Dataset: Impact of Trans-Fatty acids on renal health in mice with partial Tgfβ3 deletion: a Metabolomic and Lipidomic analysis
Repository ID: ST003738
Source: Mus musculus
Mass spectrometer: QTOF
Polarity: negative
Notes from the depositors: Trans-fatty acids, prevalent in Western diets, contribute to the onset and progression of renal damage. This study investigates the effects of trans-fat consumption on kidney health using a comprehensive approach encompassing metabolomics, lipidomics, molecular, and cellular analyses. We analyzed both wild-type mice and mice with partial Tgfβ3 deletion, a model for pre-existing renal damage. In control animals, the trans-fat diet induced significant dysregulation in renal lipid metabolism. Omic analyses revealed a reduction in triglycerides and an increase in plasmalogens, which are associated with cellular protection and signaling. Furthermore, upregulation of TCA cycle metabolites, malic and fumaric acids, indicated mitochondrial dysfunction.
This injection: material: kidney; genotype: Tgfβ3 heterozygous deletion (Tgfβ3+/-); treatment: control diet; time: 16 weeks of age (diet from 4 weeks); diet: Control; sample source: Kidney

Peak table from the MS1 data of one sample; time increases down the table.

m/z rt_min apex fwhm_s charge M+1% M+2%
892.945 28.68 1.1e3 81 - - -
1024.944 28.68 1.0e3 54 - - -
889.939 28.71 1.2e3 358 - - -
522.965 28.71 1.0e3 28 - - -
203.941 28.71 1.0e3 24 - - -
204.982 28.75 2.8e3 436 - - -
217.953 28.75 1.0e3 21 - - -
219.966 28.75 9.9e2 85 - - -
335.863 28.75 9.9e2 56 - - -
160.985 28.76 2.3e3 11 - - -
137.902 28.76 1.2e3 30 - - -
92.921 28.78 3.3e3 516 - - -
160.989 28.78 2.7e3 31 - - -
598.852 28.78 9.5e2 29 - - -
147.940 28.80 9.3e2 75 - - -
146.961 28.81 2.1e3 11 - - -
324.887 28.81 1.1e3 24 - - -
336.877 28.81 9.2e2 7 - - -
507.875 28.81 9.2e2 63 - - -
187.942 28.83 1.4e3 87 - - -
157.931 28.83 1.1e3 18 - - -
178.956 28.86 1.3e3 9 - - -
524.849 28.86 9.8e2 64 - - -
297.902 28.86 9.8e2 28 - - -
852.955 28.86 9.1e2 20 - - -
131.968 28.86 9.0e2 21 - - -
256.935 28.90 1.0e3 18 - - -
372.974 28.90 9.0e2 25 - - -
160.976 28.93 2.3e3 38 - - -
229.916 28.95 9.7e2 7 - - -
134.988 28.96 1.5e3 73 - - -
179.014 28.96 1.1e3 14 - - -
204.956 28.96 1.1e3 8 - - -
213.916 28.96 9.6e2 17 - - -
137.899 29.00 1.2e3 19 - - -
530.867 29.00 1.0e3 44 - - -
147.940 29.00 9.5e2 60 - - -
172.869 29.01 1.2e3 63 - - -
322.890 29.03 9.8e2 8 - - -
180.911 29.05 1.4e3 7 - - -
135.903 29.08 2.8e3 47 - - -
105.014 29.11 1.1e3 101 - - -
130.888 29.11 1.0e3 16 - - -
163.927 29.13 1.0e3 95 - - -
330.897 29.13 9.9e2 75 - - -
406.862 29.20 1.3e3 415 - - -
143.937 29.20 1.2e3 99 - - -
250.145 29.20 1.1e3 76 - - -
135.912 29.23 2.0e3 9 - - -
203.940 29.23 1.0e3 11 - - -
157.932 29.23 9.1e2 41 - - -
388.875 29.25 1.2e3 292 - - -
178.992 29.25 1.2e3 86 - - -
131.969 29.25 9.0e2 27 - - -
176.909 29.26 1.2e3 40 - - -
225.897 29.26 1.0e3 10 - - -
222.951 29.26 9.7e2 18 - - -
95.952 29.26 9.3e2 54 - - -
178.953 29.30 1.4e3 77 - - -
489.829 29.30 1.1e3 6 - - -
160.989 29.31 2.6e3 38 - - -
180.900 29.31 1.8e3 28 - - -
473.284 29.31 9.5e2 14 - - -
108.989 29.33 1.1e3 20 - - -
147.011 29.35 9.1e2 12 - - -
213.015 29.36 9.3e2 12 - - -
262.912 29.36 9.3e2 28 - - -
180.914 29.38 1.5e3 24 - - -
638.954 29.40 2.6e3 474 - - -
254.935 29.40 1.9e3 208 - - -
129.937 29.40 1.2e3 74 - - -
1024.934 29.40 9.5e2 32 - - -
272.959 29.40 9.1e2 29 - - -
145.897 29.41 1.1e3 7 - - -
233.945 29.41 8.9e2 41 - - -
946.950 29.43 1.3e3 670 - - -
256.894 29.43 9.7e2 42 - - -
104.959 29.45 8.9e2 9 - - -
370.002 29.46 1.1e3 103 - - -
263.870 29.46 1.0e3 87 - - -
806.976 29.50 1.2e3 186 - - -
1140.934 29.50 9.9e2 108 - - -
299.934 29.51 1.5e3 304 - - -
324.887 29.51 1.1e3 55 - - -
510.981 29.51 9.5e2 111 - - -
688.950 29.53 3.1e3 542 - - -
272.960 29.53 9.4e2 4 - - -
371.900 29.53 9.4e2 30 - - -
362.942 29.55 1.8e3 265 - - -
322.886 29.55 1.2e3 9 - - -
532.018 29.56 1.4e3 153 - - -
788.943 29.58 3.6e3 563 - - -
135.912 29.58 1.5e3 10 - - -
524.849 29.58 1.0e3 153 - - -
462.972 29.58 9.7e2 98 - - -
160.989 29.61 2.7e3 17 - - -
1051.942 29.61 1.0e3 137 - - -
134.988 29.61 9.9e2 101 - - -
182.898 29.61 9.5e2 36 - - -
160.976 29.63 2.3e3 16 - - -
180.900 29.63 1.8e3 17 - - -
178.977 29.65 1.2e3 8 - - -
188.947 29.65 1.2e3 37 - - -
225.897 29.65 1.0e3 19 - - -
123.005 29.70 1.7e3 217 - - -
269.131 29.70 9.2e2 32 - - -
256.894 29.71 8.9e2 6 - - -
180.914 29.73 1.6e3 17 - - -
135.905 29.75 2.3e3 4 - - -
411.881 29.76 9.4e2 13 - - -
660.823 29.80 1.1e3 164 - - -
177.957 29.81 1.8e3 313 - - -
143.937 29.83 1.1e3 7 - - -
438.969 29.83 9.7e2 77 - - -
180.905 29.85 1.8e3 9 - - -
135.911 29.86 1.9e3 9 - - -
365.889 29.88 1.5e3 206 - - -
151.896 29.88 1.2e3 154 - - -
1140.933 29.88 1.0e3 62 - - -
254.986 29.90 1.2e3 179 - - -
176.909 29.90 1.0e3 8 - - -
374.956 29.91 1.2e3 124 - - -
172.869 29.91 1.0e3 22 - - -
137.900 29.93 1.1e3 54 - - -
217.952 29.93 9.9e2 59 - - -
352.855 29.95 2.9e3 726 - - -
119.946 29.95 1.0e3 17 - - -
119.932 29.95 9.7e2 58 - - -
143.938 29.96 9.8e2 22 - - -
165.979 29.96 9.6e2 15 - - -
256.894 29.96 9.3e2 32 - - -
86.954 29.98 1.3e3 238 - - -
236.929 30.00 1.1e3 58 - - -
213.916 30.00 1.0e3 36 - - -
592.836 30.03 9.9e2 168 - - -
690.964 30.03 9.7e2 123 - - -
90.905 30.06 1.8e3 154 - - -
152.901 30.06 1.0e3 80 - - -
646.972 30.08 1.1e3 73 - - -
225.898 30.08 1.0e3 20 - - -
163.926 30.08 1.0e3 47 - - -
131.969 30.08 9.9e2 69 - - -
203.940 30.08 9.3e2 23 - - -
179.903 30.08 9.1e2 19 - - -
93.035 30.10 1.1e3 44 - - -
640.967 30.10 9.5e2 85 - - -
180.908 30.11 1.6e3 5 - - -
739.949 30.11 9.6e2 22 - - -
379.156 30.11 9.5e2 11 - - -
186.980 30.11 9.2e2 15 - - -
207.920 30.15 8.9e2 15 - - -
385.981 30.18 1.4e3 294 - - -
406.862 30.18 1.3e3 169 - - -
120.991 30.18 9.1e2 22 - - -
180.899 30.20 2.1e3 10 - - -
522.968 30.20 1.1e3 143 - - -
266.151 30.20 1.0e3 126 - - -
147.011 30.20 9.5e2 44 - - -
308.908 30.21 9.4e2 40 - - -
598.852 30.23 1.0e3 79 - - -
160.977 30.25 2.6e3 28 - - -
262.860 30.25 1.5e3 364 - - -
338.985 30.28 2.4e3 300 - - -
136.922 30.28 1.5e3 12 - - -
178.954 30.28 1.4e3 134 - - -
95.953 30.28 1.1e3 59 - - -
119.945 30.28 9.1e2 18 - - -
307.856 30.30 2.5e3 696 - - -
521.990 30.30 9.5e2 135 - - -
263.870 30.33 9.9e2 42 - - -
143.938 30.36 1.2e3 43 - - -
188.947 30.36 1.1e3 11 - - -
293.987 30.36 1.1e3 223 - - -
228.964 30.36 9.4e2 40 - - -
204.956 30.38 1.2e3 23 - - -
176.909 30.38 1.0e3 50 - - -
269.131 30.38 9.7e2 59 - - -
165.979 30.38 8.9e2 36 - - -
220.979 30.40 1.8e3 363 - - -
330.898 30.41 9.2e2 34 - - -
219.967 30.41 9.1e2 15 - - -
200.941 30.41 9.0e2 90 - - -
324.887 30.43 1.1e3 57 - - -
104.996 30.46 8.9e2 7 - - -
135.911 30.48 1.8e3 10 - - -
530.866 30.48 1.1e3 103 - - -
203.941 30.48 9.6e2 19 - - -
160.989 30.50 3.0e3 45 - - -
178.992 30.50 1.1e3 153 - - -
447.973 30.53 1.3e3 242 - - -
231.929 30.53 1.1e3 12 - - -
458.001 30.55 1.9e3 284 1 41 -
182.898 30.56 1.1e3 64 - - -
180.908 30.60 1.8e3 4 - - -
290.936 30.60 1.0e3 105 - - -
187.942 30.61 1.2e3 98 - - -
384.983 30.63 2.0e3 291 - - -
355.029 30.63 1.9e3 187 - - -
137.900 30.65 1.4e3 55 - - -
152.902 30.65 1.0e3 17 - - -
186.980 30.65 8.9e2 31 - - -
108.989 30.65 8.8e2 25 - - -
398.885 30.66 1.2e3 120 - - -
306.916 30.66 1.2e3 110 - - -
163.978 30.66 1.1e3 16 - - -
272.960 30.66 9.5e2 22 - - -
222.951 30.68 1.2e3 85 - - -
180.914 30.70 1.5e3 22 - - -
227.967 30.70 9.5e2 9 - - -
488.830 30.71 1.2e3 81 - - -
1049.934 30.71 9.4e2 144 - - -
217.952 30.73 8.9e2 18 - - -
870.947 30.73 8.9e2 15 - - -
318.979 30.75 1.2e3 293 - - -
129.938 30.75 1.1e3 103 - - -
375.951 30.78 1.9e3 191 - - -
219.950 30.78 1.0e3 16 - - -
256.894 30.80 1.0e3 23 - - -
178.977 30.80 9.9e2 16 - - -
179.903 30.80 9.5e2 20 - - -
165.938 30.80 9.4e2 27 - - -
204.956 30.81 1.1e3 16 - - -
1054.954 30.81 9.7e2 127 - - -
290.937 30.81 9.0e2 16 - - -
160.976 30.83 2.2e3 29 - - -
939.935 30.83 1.1e3 228 - - -
139.891 30.83 9.5e2 25 - - -
163.925 30.85 1.2e3 19 - - -
340.203 30.85 9.5e2 48 - - -
152.979 30.86 1.3e3 125 - - -
654.979 30.86 8.8e2 11 - - -
95.953 30.88 1.1e3 33 - - -
989.932 30.88 9.0e2 36 - - -
166.994 30.90 3.1e3 250 - - -
89.025 30.90 9.3e2 13 - - -
213.015 30.91 9.9e2 54 - - -
1024.939 30.93 9.5e2 65 - - -
213.916 30.93 9.3e2 20 - - -
180.900 30.95 2.1e3 31 - - -
93.035 30.98 9.3e2 7 - - -
160.988 31.00 2.7e3 33 - - -
219.966 31.01 1.0e3 32 - - -
203.941 31.01 9.2e2 16 - - -
328.955 31.03 2.0e3 272 - - -
160.842 31.03 1.8e3 410 - - -
306.917 31.03 1.2e3 96 - - -
370.002 31.05 9.4e2 131 - - -
734.825 31.05 9.1e2 21 - - -
374.955 31.08 1.5e3 56 - - -
147.941 31.08 9.4e2 41 - - -
459.000 31.08 9.2e2 20 - - -
188.948 31.11 1.1e3 10 - - -
117.936 31.11 1.1e3 8 - - -
724.869 31.11 9.3e2 25 - - -
180.914 31.13 1.5e3 5 - - -
134.962 31.13 9.4e2 5 - - -
119.946 31.13 9.2e2 8 - - -
1050.938 31.15 9.4e2 275 - - -
324.886 31.16 1.1e3 84 - - -
219.962 31.18 1.1e3 10 - - -
366.905 31.20 8.9e2 22 - - -
231.931 31.21 1.1e3 95 - - -
422.971 31.23 1.0e3 106 - - -
738.947 31.25 3.4e3 551 - - -
131.969 31.25 1.5e3 45 - - -
118.980 31.25 1.4e3 177 - - -
338.874 31.26 2.5e3 690 - - -
180.900 31.26 1.8e3 13 - - -
147.011 31.26 9.5e2 45 - - -
397.227 31.26 9.4e2 13 - - -
256.935 31.30 1.0e3 57 - - -
89.025 31.30 9.9e2 18 - - -
173.871 31.31 1.6e3 671 - - -
129.867 31.33 1.4e3 467 - - -
170.871 31.33 1.2e3 86 - - -
322.886 31.33 1.1e3 9 - - -
143.936 31.33 1.0e3 15 - - -
163.927 31.33 9.2e2 67 - - -
188.945 31.35 1.2e3 7 - - -
186.981 31.35 1.0e3 9 - - -
160.976 31.36 2.3e3 13 - - -
180.915 31.36 1.4e3 7 - - -
94.920 31.36 1.1e3 34 - - -
322.892 31.38 9.7e2 55 - - -
162.839 31.40 1.6e3 424 - - -
294.887 31.40 1.1e3 30 - - -
398.883 31.40 9.1e2 6 - - -
216.941 31.41 9.6e2 23 - - -
213.915 31.43 1.0e3 33 - - -
172.868 31.45 1.1e3 106 - - -
272.959 31.45 8.9e2 20 - - -
160.989 31.46 3.0e3 18 - - -
229.917 31.46 9.4e2 39 - - -
248.900 31.46 9.1e2 23 - - -
388.874 31.50 1.2e3 76 - - -
278.912 31.51 1.4e3 163 - - -
135.903 31.53 2.6e3 135 - - -
206.942 31.53 9.8e2 36 - - -
1038.926 31.55 2.4e3 291 - - -
499.969 31.55 9.4e2 25 - - -
263.870 31.58 1.0e3 42 - - -
207.920 31.58 9.6e2 23 - - -
290.939 31.58 8.9e2 11 - - -
296.990 31.60 1.2e3 335 - - -
147.941 31.60 1.1e3 81 - - -
139.005 31.60 9.6e2 16 - - -
578.968 31.61 9.5e2 77 - - -
266.151 31.61 9.5e2 68 - - -
211.917 31.63 1.6e3 469 - - -
522.967 31.63 1.0e3 60 - - -
294.990 31.65 1.7e3 302 - - -
204.957 31.65 1.1e3 13 - - -
160.985 31.66 2.7e3 8 - - -
180.914 31.66 1.4e3 32 - - -
108.989 31.66 1.1e3 13 - - -
474.977 31.68 1.2e3 219 - - -
137.900 31.68 1.0e3 25 - - -
182.898 31.70 9.9e2 12 - - -
306.860 31.70 9.9e2 66 - - -
322.887 31.70 9.7e2 14 - - -
119.932 31.71 1.2e3 132 - - -
606.038 31.71 1.1e3 283 - - -
219.966 31.71 9.5e2 24 - - -
135.911 31.73 2.1e3 30 - - -
255.010 31.73 1.6e3 158 - - -
94.981 31.73 1.1e3 22 - - -
262.937 31.73 9.3e2 26 - - -
329.029 31.75 1.7e3 180 - - -
94.919 31.75 1.2e3 26 - - -
988.929 31.76 2.7e3 320 1 25 -
179.904 31.76 1.0e3 35 - - -
1024.934 31.76 8.9e2 6 - - -
146.960 31.78 1.9e3 14 - - -
269.131 31.78 9.2e2 38 - - -
254.934 31.80 1.6e3 28 - - -
352.919 31.80 1.1e3 212 - - -
293.987 31.80 9.2e2 63 - - -
130.889 31.81 1.0e3 19 - - -
129.976 31.83 2.6e3 726 - - -
420.841 31.83 2.2e3 725 - - -
216.942 31.83 9.3e2 16 - - -
1049.934 31.83 9.0e2 60 - - -
128.974 31.85 1.2e3 112 - - -
297.901 31.85 1.1e3 173 - - -
680.056 31.85 8.8e2 7 - - -
160.977 31.86 2.0e3 13 - - -
165.938 31.86 9.9e2 33 - - -
209.927 31.90 1.7e3 146 - - -
222.951 31.90 1.0e3 61 - - -
1024.946 31.91 9.4e2 33 - - -
94.922 31.93 8.9e2 16 - - -
284.932 31.95 1.1e3 75 - - -
219.952 31.96 9.4e2 22 - - -
233.931 32.05 1.1e3 10 - - -
165.041 32.06 9.1e2 37 - - -
160.989 32.08 2.4e3 63 - - -
507.874 32.08 1.1e3 61 - - -
718.853 32.10 1.5e3 55 - - -
143.937 32.10 1.1e3 61 - - -
430.928 32.11 9.5e2 45 - - -
250.145 32.13 1.3e3 93 - - -
196.921 32.16 1.7e3 55 - - -
646.972 32.16 9.0e2 19 - - -
89.025 32.16 8.9e2 36 - - -
439.889 32.18 1.2e3 252 - - -
233.935 32.20 9.4e2 9 - - -
792.857 32.23 1.5e3 29 - - -
650.866 32.25 1.6e3 51 - - -
104.954 32.25 1.1e3 40 - - -
786.840 32.25 9.6e2 45 - - -
1024.937 32.26 9.3e2 21 - - -
724.871 32.28 2.2e3 31 - - -
734.827 32.30 1.5e3 36 - - -
1024.953 32.30 9.3e2 11 - - -
656.884 32.33 3.0e3 30 - - -
142.896 32.33 1.8e3 91 - - -
643.849 32.33 1.1e3 47 - - -
113.989 32.33 9.6e2 14 - - -
666.840 32.34 1.9e3 38 - - -
530.866 32.34 1.4e3 42 - - -
860.844 32.34 1.1e3 31 - - -
976.945 32.36 1.0e3 56 - - -
602.849 32.36 9.8e2 37 - - -
968.004 32.38 3.3e3 1188 - - -
398.886 32.38 2.0e3 35 - - -
802.813 32.39 1.1e3 43 - - -
188.933 32.43 9.9e2 20 - - -
132.978 32.43 9.8e2 18 - - -
670.836 32.43 9.5e2 31 - - -
736.827 32.43 9.4e2 30 - - -
161.894 32.44 2.5e3 96 - - -
396.891 32.44 2.3e3 33 - - -
141.890 32.44 1.1e3 36 - - -
371.900 32.44 9.9e2 58 - - -
262.912 32.44 9.2e2 46 - - -
198.941 32.48 2.3e3 98 - - -
158.893 32.48 2.2e3 88 - - -
260.917 32.48 1.1e3 36 - - -
532.866 32.48 9.1e2 26 - - -
328.903 32.49 2.1e3 31 - - -
